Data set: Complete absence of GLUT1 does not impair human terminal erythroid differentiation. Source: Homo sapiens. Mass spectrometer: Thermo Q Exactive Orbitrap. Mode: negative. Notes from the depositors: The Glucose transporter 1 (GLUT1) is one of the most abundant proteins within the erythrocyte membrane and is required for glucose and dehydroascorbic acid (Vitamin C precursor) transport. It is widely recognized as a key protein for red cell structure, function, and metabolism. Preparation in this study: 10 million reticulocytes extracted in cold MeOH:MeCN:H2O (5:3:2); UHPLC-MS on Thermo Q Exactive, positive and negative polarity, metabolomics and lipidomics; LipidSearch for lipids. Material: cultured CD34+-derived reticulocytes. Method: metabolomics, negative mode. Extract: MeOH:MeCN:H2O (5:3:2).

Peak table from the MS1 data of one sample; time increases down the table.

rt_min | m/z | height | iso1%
3.85 | 273.883 | 1.4e4 | -
3.85 | 166.983 | 1.3e4 | -
3.85 | 394.302 | 1.2e4 | -
3.85 | 116.958 | 9.4e3 | -
3.85 | 340.924 | 8.9e3 | -
3.85 | 324.890 | 6.8e3 | -
3.85 | 338.989 | 6.3e3 | -
3.85 | 386.859 | 5.1e3 | -
3.85 | 100.924 | 5.0e3 | -
3.85 | 350.861 | 5.0e3 | -
3.85 | 278.920 | 5.0e3 | -
3.85 | 170.901 | 4.8e3 | -
3.86 | 154.927 | 1.9e4 | -
3.86 | 178.883 | 1.8e4 | -
3.86 | 554.346 | 1.1e4 | -
3.86 | 197.894 | 1.0e4 | -
3.86 | 134.924 | 8.7e3 | -
3.86 | 252.924 | 8.0e3 | -
3.86 | 238.835 | 6.1e3 | -
3.86 | 260.910 | 5.8e3 | -
3.86 | 276.895 | 5.4e3 | -
3.86 | 275.935 | 5.4e3 | -
3.86 | 409.236 | 4.4e3 | -
3.86 | 154.061 | 4.2e3 | -
3.87 | 196.894 | 6.5e4 | -
3.87 | 178.972 | 2.4e4 | -
3.87 | 158.924 | 2.0e4 | -
3.87 | 274.872 | 1.3e4 | -
3.87 | 123.979 | 1.3e4 | -
3.87 | 234.913 | 1.1e4 | -
3.87 | 114.979 | 1.1e4 | -
3.87 | 194.946 | 1.1e4 | -
3.87 | 118.950 | 9.9e3 | -
3.87 | 259.920 | 9.1e3 | -
3.87 | 236.903 | 7.6e3 | -
3.87 | 295.831 | 7.5e3 | -
3.87 | 202.938 | 6.8e3 | -
3.87 | 254.913 | 5.3e3 | -
3.87 | 199.946 | 4.8e3 | -
3.87 | 147.028 | 4.8e3 | -
3.87 | 105.018 | 3.7e3 | -
3.88 | 198.953 | 4.7e4 | -
3.88 | 336.898 | 1.6e4 | -
3.88 | 197.957 | 1.4e4 | -
3.88 | 540.331 | 1.1e4 | -
3.88 | 156.924 | 7.8e3 | -
3.88 | 556.326 | 7.8e3 | -
3.88 | 595.100 | 6.0e3 | -
3.88 | 140.985 | 5.2e3 | -
3.89 | 118.931 | 1.6e4 | -
3.89 | 256.902 | 1.2e4 | -
3.89 | 216.887 | 5.7e3 | -
3.89 | 314.906 | 3.1e3 | -
3.89 | 198.917 | 1.0e4 | -
3.89 | 178.858 | 5.5e3 | -
3.89 | 100.966 | 5.4e3 | -
3.90 | 294.831 | 2.5e4 | -
3.90 | 200.943 | 1.6e4 | -
3.90 | 257.925 | 9.2e3 | -
3.90 | 216.928 | 8.4e3 | -
3.90 | 196.928 | 5.4e3 | -
3.90 | 276.861 | 5.1e3 | -
3.90 | 324.877 | 4.2e3 | -
3.90 | 339.927 | 4.1e3 | -
3.90 | 296.828 | 3.8e3 | -
3.90 | 212.843 | 3.2e3 | -
3.92 | 296.820 | 5.5e3 | -
3.93 | 256.950 | 3.6e3 | -
3.93 | 82.039 | 3.3e3 | -
3.94 | 320.861 | 5.9e3 | -
3.94 | 224.032 | 2.9e3 | -
3.94 | 110.969 | 2.4e3 | -
3.95 | 527.970 | 7.1e3 | -
3.95 | 212.849 | 4.2e3 | -
3.95 | 138.940 | 3.7e3 | -
3.95 | 220.936 | 4.4e3 | -
3.95 | 175.888 | 3.6e3 | -
3.95 | 163.022 | 3.4e3 | -
3.95 | 314.865 | 3.0e3 | -
3.96 | 256.846 | 1.5e4 | -
3.96 | 206.967 | 2.8e3 | -
3.96 | 201.112 | 2.4e3 | -
3.97 | 280.957 | 7.4e3 | -
3.97 | 222.871 | 5.3e3 | -
3.97 | 257.846 | 4.6e3 | -
3.97 | 293.176 | 3.3e3 | -
3.97 | 270.860 | 3.3e3 | -
3.97 | 125.023 | 2.8e3 | -
3.97 | 262.853 | 2.6e3 | -
3.97 | 177.888 | 2.6e3 | -
3.98 | 278.932 | 3.9e3 | -
3.98 | 298.932 | 3.2e3 | -
3.98 | 213.001 | 2.6e3 | -
3.99 | 276.943 | 3.0e3 | -
3.99 | 302.890 | 2.9e3 | -
3.99 | 302.939 | 2.7e3 | -
3.99 | 266.942 | 2.6e3 | -
4.00 | 157.920 | 4.6e3 | -
4.00 | 198.865 | 3.4e3 | -
4.01 | 184.915 | 5.8e3 | -
4.01 | 178.978 | 4.9e3 | -
4.01 | 258.913 | 4.9e3 | -
4.01 | 342.853 | 3.1e3 | -
4.01 | 278.828 | 2.8e3 | -
4.01 | 295.005 | 2.7e3 | -
4.01 | 116.971 | 7.2e4 | -
4.01 | 246.981 | 6.3e4 | -
4.01 | 181.008 | 5.2e4 | -
4.01 | 156.920 | 4.0e4 | -
4.01 | 220.913 | 4.0e4 | -
4.01 | 188.938 | 3.8e4 | -
4.01 | 100.984 | 3.5e4 | -
4.01 | 102.955 | 3.3e4 | -
4.01 | 166.993 | 3.3e4 | -
4.01 | 180.925 | 3.1e4 | -
4.01 | 244.905 | 2.5e4 | -
4.01 | 204.913 | 2.4e4 | -
4.01 | 178.902 | 2.3e4 | -
4.01 | 118.968 | 2.3e4 | -
4.01 | 220.944 | 2.2e4 | -
4.01 | 206.897 | 2.2e4 | -
4.01 | 164.956 | 2.1e4 | -
4.01 | 244.874 | 1.8e4 | -
4.01 | 178.933 | 1.6e4 | -
4.01 | 122.966 | 1.6e4 | -
4.01 | 146.965 | 1.5e4 | -
4.01 | 294.904 | 1.5e4 | -
4.01 | 143.990 | 1.4e4 | -
4.01 | 182.922 | 1.2e4 | -
4.01 | 182.988 | 1.2e4 | -
4.01 | 164.977 | 1.1e4 | -
4.01 | 208.920 | 1.0e4 | -
4.01 | 240.946 | 1.0e4 | -
4.01 | 104.952 | 1.0e4 | -
4.01 | 220.918 | 9.1e3 | -
4.01 | 138.998 | 9.0e3 | -
4.01 | 196.868 | 8.9e3 | -
4.01 | 108.005 | 8.8e3 | -
4.01 | 308.916 | 8.7e3 | -
4.01 | 268.942 | 7.9e3 | -
4.01 | 368.977 | 7.7e3 | -
4.01 | 142.995 | 7.7e3 | -
4.01 | 302.916 | 7.6e3 | -
4.01 | 198.931 | 7.4e3 | -
4.01 | 209.004 | 7.4e3 | -
4.01 | 302.948 | 7.2e3 | -
4.01 | 101.979 | 6.8e3 | -
4.01 | 458.910 | 6.5e3 | -
4.01 | 344.932 | 6.1e3 | -
4.01 | 263.012 | 5.6e3 | -
4.01 | 416.842 | 5.4e3 | -
4.01 | 150.961 | 5.2e3 | -
4.01 | 198.892 | 5.0e3 | -
4.01 | 264.926 | 5.0e3 | -
4.01 | 248.895 | 4.5e3 | -
4.01 | 345.015 | 4.3e3 | -
4.01 | 206.949 | 4.3e3 | -
4.01 | 278.903 | 4.2e3 | -
4.01 | 236.861 | 4.2e3 | -
4.01 | 249.955 | 4.1e3 | -
4.01 | 218.895 | 4.1e3 | -
4.01 | 224.915 | 4.0e3 | -
4.01 | 330.917 | 4.0e3 | -
4.01 | 396.971 | 3.8e3 | -
4.01 | 260.976 | 3.8e3 | -
4.01 | 159.938 | 3.7e3 | -
4.01 | 260.880 | 3.6e3 | -
4.01 | 179.902 | 3.5e3 | -
4.01 | 192.972 | 3.3e3 | -
4.01 | 300.841 | 3.3e3 | -
4.01 | 186.929 | 3.2e3 | -
4.01 | 238.885 | 3.1e3 | -
4.01 | 142.948 | 3.1e3 | -
4.01 | 128.979 | 2.9e3 | -
4.01 | 158.943 | 2.8e3 | -
4.01 | 233.969 | 2.5e3 | -
4.02 | 84.989 | 7.1e4 | -
4.02 | 228.931 | 6.2e4 | -
4.02 | 270.942 | 4.0e4 | -
4.02 | 286.974 | 3.1e4 | 13
4.02 | 310.935 | 2.7e4 | -
4.02 | 222.936 | 2.5e4 | -
4.02 | 286.916 | 1.9e4 | -
4.02 | 262.929 | 1.5e4 | -
4.02 | 328.984 | 1.4e4 | -
4.02 | 200.954 | 1.3e4 | -
4.02 | 260.906 | 1.2e4 | -
4.02 | 286.890 | 1.1e4 | -
4.02 | 310.878 | 1.1e4 | -
4.02 | 282.958 | 1.1e4 | -
4.02 | 400.868 | 1.1e4 | -
4.02 | 262.955 | 1.1e4 | -
4.02 | 304.940 | 1.0e4 | -
4.02 | 392.881 | 7.9e3 | -
4.02 | 223.020 | 7.7e3 | -
4.02 | 129.974 | 7.5e3 | -
4.02 | 272.901 | 7.4e3 | -
4.02 | 224.933 | 7.3e3 | -
4.02 | 328.901 | 7.1e3 | -
4.02 | 350.870 | 6.7e3 | -
4.02 | 368.893 | 6.7e3 | -
4.02 | 284.867 | 6.4e3 | -
4.02 | 378.922 | 6.4e3 | -
4.02 | 221.913 | 5.1e3 | -
4.02 | 186.938 | 5.0e3 | -
4.02 | 344.958 | 4.8e3 | -
4.02 | 300.953 | 4.6e3 | -
4.02 | 482.871 | 4.4e3 | -
4.02 | 312.893 | 4.3e3 | -
4.02 | 330.898 | 4.2e3 | -
4.02 | 144.974 | 3.7e3 | -
4.02 | 288.888 | 3.7e3 | -
4.02 | 394.896 | 3.5e3 | -
4.02 | 182.967 | 3.0e3 | -
4.02 | 306.937 | 2.9e3 | -
4.02 | 320.914 | 2.8e3 | -
4.02 | 200.888 | 2.7e3 | -
4.02 | 372.927 | 2.7e3 | -
4.02 | 342.909 | 2.7e3 | -
4.02 | 280.895 | 2.6e3 | -
4.02 | 280.851 | 2.2e3 | -
4.03 | 334.896 | 1.8e4 | -
4.03 | 246.898 | 1.0e4 | -
4.03 | 416.899 | 8.2e3 | -
4.03 | 352.863 | 7.7e3 | -
4.03 | 290.924 | 7.1e3 | -
4.03 | 258.942 | 5.9e3 | -
4.03 | 408.912 | 5.7e3 | -
4.03 | 262.872 | 5.1e3 | -
4.03 | 156.964 | 5.1e3 | -
4.03 | 434.948 | 5.0e3 | -
4.03 | 302.864 | 4.5e3 | -
4.03 | 362.891 | 4.4e3 | -
4.03 | 440.860 | 3.9e3 | -
4.03 | 364.961 | 3.8e3 | -
4.03 | 444.894 | 3.6e3 | -
4.03 | 284.916 | 2.5e3 | -
4.03 | 450.980 | 2.2e3 | -
4.04 | 190.954 | 5.4e4 | -
4.04 | 232.965 | 4.6e4 | -
4.04 | 176.983 | 2.8e4 | -
4.04 | 268.924 | 2.2e4 | -
4.04 | 162.967 | 2.1e4 | -
4.04 | 272.958 | 2.0e4 | -
4.04 | 256.927 | 1.9e4 | -
4.04 | 244.963 | 1.8e4 | -
4.04 | 134.972 | 1.8e4 | -
4.04 | 376.907 | 1.6e4 | -
4.04 | 352.946 | 1.5e4 | -
4.04 | 160.934 | 1.3e4 | -
4.04 | 314.969 | 1.3e4 | -
4.04 | 206.928 | 1.3e4 | -
4.04 | 326.909 | 1.2e4 | -
4.04 | 392.938 | 1.1e4 | -
4.04 | 142.019 | 9.5e3 | -
4.04 | 152.977 | 9.3e3 | -
4.04 | 248.939 | 8.2e3 | -
4.04 | 230.947 | 7.7e3 | -
4.04 | 248.913 | 7.1e3 | -
4.04 | 368.919 | 7.1e3 | -
4.04 | 354.961 | 6.2e3 | -
4.04 | 260.849 | 5.7e3 | -
4.04 | 420.933 | 4.2e3 | -
4.04 | 247.984 | 4.2e3 | -
4.04 | 410.987 | 4.1e3 | -
4.04 | 184.949 | 4.1e3 | -
4.04 | 474.941 | 4.1e3 | -
4.04 | 386.943 | 3.8e3 | -
4.04 | 121.943 | 3.7e3 | -
4.04 | 156.954 | 3.6e3 | -
4.04 | 331.000 | 3.4e3 | -
4.04 | 140.977 | 3.2e3 | -
4.04 | 506.832 | 3.2e3 | -
4.04 | 378.865 | 3.1e3 | -
4.04 | 289.948 | 3.0e3 | -
4.04 | 207.944 | 2.7e3 | -
4.04 | 514.876 | 2.3e3 | -
4.04 | 354.860 | 2.2e3 | -
4.04 | 166.935 | 2.1e3 | -
4.05 | 338.930 | 9.6e3 | -
4.05 | 326.878 | 5.3e3 | -
4.05 | 354.904 | 4.9e3 | -
4.05 | 432.873 | 4.6e3 | -
4.05 | 202.952 | 4.0e3 | -
4.05 | 350.839 | 3.6e3 | -
4.05 | 326.966 | 3.3e3 | -
4.05 | 330.943 | 3.3e3 | -
4.05 | 291.007 | 2.9e3 | -
4.05 | 305.023 | 2.9e3 | -
4.05 | 384.867 | 2.6e3 | -
4.05 | 456.834 | 2.5e3 | -
4.05 | 213.055 | 2.0e3 | -
4.06 | 226.931 | 3.2e3 | -
4.06 | 450.923 | 1.8e3 | -
4.07 | 296.919 | 1.1e4 | -
4.07 | 410.904 | 3.5e3 | -
4.07 | 157.011 | 3.3e3 | -
4.07 | 390.831 | 2.1e3 | -
4.07 | 271.946 | 1.8e3 | -
4.07 | 218.949 | 1.4e4 | -
4.07 | 198.965 | 7.4e3 | -
4.07 | 288.901 | 3.8e3 | -
4.07 | 194.988 | 3.7e3 | -
4.07 | 284.898 | 3.5e3 | -
4.07 | 549.952 | 3.1e3 | -
4.07 | 254.926 | 2.8e3 | -
4.07 | 147.027 | 1.9e3 | -
4.08 | 210.918 | 4.3e3 | -
4.08 | 402.883 | 2.5e3 | -
4.08 | 216.017 | 2.4e3 | -
4.08 | 91.028 | 2.2e3 | -
4.08 | 100.008 | 2.0e3 | -
4.09 | 164.963 | 3.9e3 | -
4.09 | 113.988 | 3.1e3 | -
4.10 | 118.925 | 1.5e4 | -
4.10 | 377.004 | 2.2e3 | -
4.10 | 116.961 | 1.7e3 | -
4.10 | 186.063 | 1.6e3 | -
4.12 | 197.901 | 2.0e3 | -
4.12 | 375.294 | 1.8e3 | -
4.12 | 324.914 | 1.8e3 | -
4.12 | 280.957 | 2.0e3 | -
4.12 | 200.949 | 2.0e3 | -
4.13 | 247.170 | 2.1e3 | -
4.13 | 114.979 | 1.7e3 | -
4.14 | 134.972 | 1.5e4 | -
4.14 | 106.040 | 1.3e4 | -
4.14 | 140.985 | 2.7e3 | -
4.14 | 145.049 | 2.1e3 | -
4.14 | 320.862 | 2.0e3 | -
4.14 | 221.121 | 2.0e3 | -
4.15 | 256.865 | 2.9e3 | -
4.15 | 91.029 | 2.4e3 | -
4.15 | 126.904 | 2.1e3 | -
4.15 | 125.023 | 1.8e3 | -
4.15 | 97.028 | 1.5e3 | -
4.15 | 302.940 | 1.4e3 | -
4.16 | 110.035 | 2.0e3 | -
4.17 | 99.924 | 8.0e3 | -
4.17 | 149.060 | 1.9e3 | -
4.17 | 271.861 | 1.6e3 | -
4.17 | 112.003 | 1.5e3 | -
4.17 | 241.181 | 1.4e3 | -
4.18 | 120.895 | 2.1e3 | -
4.18 | 116.070 | 2.1e3 | -
4.18 | 142.924 | 1.5e3 | -
4.18 | 228.030 | 1.5e3 | -
4.18 | 222.931 | 1.3e3 | -
4.19 | 416.841 | 1.4e3 | -
4.20 | 236.992 | 2.2e3 | -
4.20 | 804.107 | 2.1e3 | -
4.20 | 212.849 | 2.0e3 | -
4.20 | 330.840 | 1.9e3 | -
4.20 | 147.027 | 1.9e3 | -
4.20 | 192.926 | 1.9e3 | -
4.20 | 96.921 | 1.7e3 | -
4.20 | 242.867 | 1.6e3 | -
4.20 | 179.859 | 1.6e3 | -
4.20 | 178.858 | 1.5e3 | -
4.20 | 344.958 | 1.5e3 | -
4.21 | 99.007 | 2.9e3 | -
4.21 | 82.028 | 2.8e3 | -
4.21 | 155.946 | 2.0e3 | -
4.21 | 115.002 | 2.0e3 | -
4.21 | 463.114 | 1.9e3 | -
4.21 | 241.062 | 1.7e3 | -
4.22 | 78.958 | 1.6e4 | -
4.22 | 207.897 | 1.4e3 | -
4.24 | 194.876 | 1.4e3 | -
4.25 | 107.024 | 1.8e3 | -
4.26 | 117.003 | 1.5e3 | -
4.26 | 375.293 | 1.4e3 | -
4.27 | 136.961 | 1.3e3 | -
4.28 | 141.070 | 1.8e3 | -
4.28 | 174.860 | 1.6e3 | -
4.28 | 278.932 | 1.6e3 | -
4.29 | 162.967 | 1.5e4 | -
4.29 | 125.059 | 1.7e3 | -
4.29 | 136.050 | 1.5e3 | -
4.29 | 132.055 | 1.4e3 | -
4.30 | 138.018 | 9.4e3 | -
4.30 | 224.915 | 1.9e3 | -
4.30 | 330.898 | 1.7e3 | -
4.30 | 158.949 | 1.7e3 | -
4.30 | 153.091 | 1.3e3 | -
4.30 | 118.925 | 1.0e4 | -
4.30 | 99.007 | 2.8e3 | -
4.30 | 522.083 | 2.0e3 | -
4.30 | 223.019 | 1.8e3 | -
4.30 | 227.165 | 1.5e3 | -
4.30 | 168.972 | 1.4e3 | -
4.30 | 230.045 | 1.4e3 | -
4.31 | 91.028 | 1.8e3 | -
4.31 | 368.893 | 1.6e3 | -
4.31 | 100.924 | 1.3e3 | -
4.32 | 177.888 | 1.9e3 | -
4.34 | 122.023 | 6.9e3 | -
4.34 | 91.028 | 2.1e3 | -
4.34 | 144.065 | 1.8e3 | -
4.34 | 187.133 | 1.7e3 | -
